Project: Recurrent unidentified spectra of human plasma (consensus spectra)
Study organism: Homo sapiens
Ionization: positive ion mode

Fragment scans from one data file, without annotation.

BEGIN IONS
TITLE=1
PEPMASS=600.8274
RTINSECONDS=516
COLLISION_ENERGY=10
600.827 999
END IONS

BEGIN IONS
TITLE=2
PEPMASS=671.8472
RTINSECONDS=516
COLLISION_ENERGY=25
86.096 327
120.081 280
133.061 298
172.072 289
228.134 349
230.077 363
247.104 999
319.140 338
360.188 420
492.256 379
END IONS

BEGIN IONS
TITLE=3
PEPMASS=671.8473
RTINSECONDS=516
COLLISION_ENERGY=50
84.044 547
84.081 424
86.096 999
87.055 477
110.071 503
120.081 741
129.102 459
172.072 277
225.098 396
296.135 318
END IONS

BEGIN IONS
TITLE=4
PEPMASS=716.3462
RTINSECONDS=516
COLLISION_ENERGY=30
152.082 795
209.140 329
233.140 376
237.135 452
251.150 647
261.135 548
279.145 999
335.172 325
394.172 346
596.304 473
END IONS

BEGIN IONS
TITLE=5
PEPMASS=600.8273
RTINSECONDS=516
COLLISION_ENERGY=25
86.097 131
129.102 426
132.102 127
189.087 150
217.082 170
247.129 242
492.790 139
535.280 273
535.781 126
600.827 999
END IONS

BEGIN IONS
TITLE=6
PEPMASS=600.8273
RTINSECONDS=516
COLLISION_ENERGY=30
84.081 153
86.097 481
129.102 999
132.102 370
189.087 410
217.082 301
247.129 421
416.214 219
535.280 124
600.827 117
END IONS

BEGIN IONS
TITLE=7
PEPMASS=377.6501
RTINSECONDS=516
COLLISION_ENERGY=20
86.097 999
180.077 98
313.205 87
318.130 967
335.116 70
336.174 118
337.205 160
353.127 109
354.130 94
355.216 271
END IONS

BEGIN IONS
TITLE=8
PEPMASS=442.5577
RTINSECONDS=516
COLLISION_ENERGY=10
86.096 221
87.055 204
230.077 495
326.135 192
343.160 214
404.216 110
404.879 115
431.207 197
436.884 999
437.217 625
END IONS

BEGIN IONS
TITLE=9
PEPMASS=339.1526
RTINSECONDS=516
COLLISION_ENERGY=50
55.054 65
69.070 60
154.086 115
186.061 119
193.095 81
211.093 185
211.105 999
212.077 72
229.103 350
339.152 421
END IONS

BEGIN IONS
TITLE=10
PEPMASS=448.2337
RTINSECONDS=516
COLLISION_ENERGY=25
84.044 204
86.096 964
87.055 644
88.039 201
101.071 245
120.081 169
133.061 999
172.072 163
371.685 224
428.227 166
END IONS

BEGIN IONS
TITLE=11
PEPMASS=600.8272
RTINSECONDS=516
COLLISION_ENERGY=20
129.102 41
217.082 18
247.129 26
477.766 32
478.268 13
492.790 31
535.280 59
535.781 27
591.822 15
600.827 999
END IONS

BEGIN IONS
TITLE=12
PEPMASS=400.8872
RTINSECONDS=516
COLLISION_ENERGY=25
70.065 54
84.081 52
86.097 999
87.100 47
88.040 72
102.055 59
129.102 239
132.102 251
189.087 147
217.082 103
END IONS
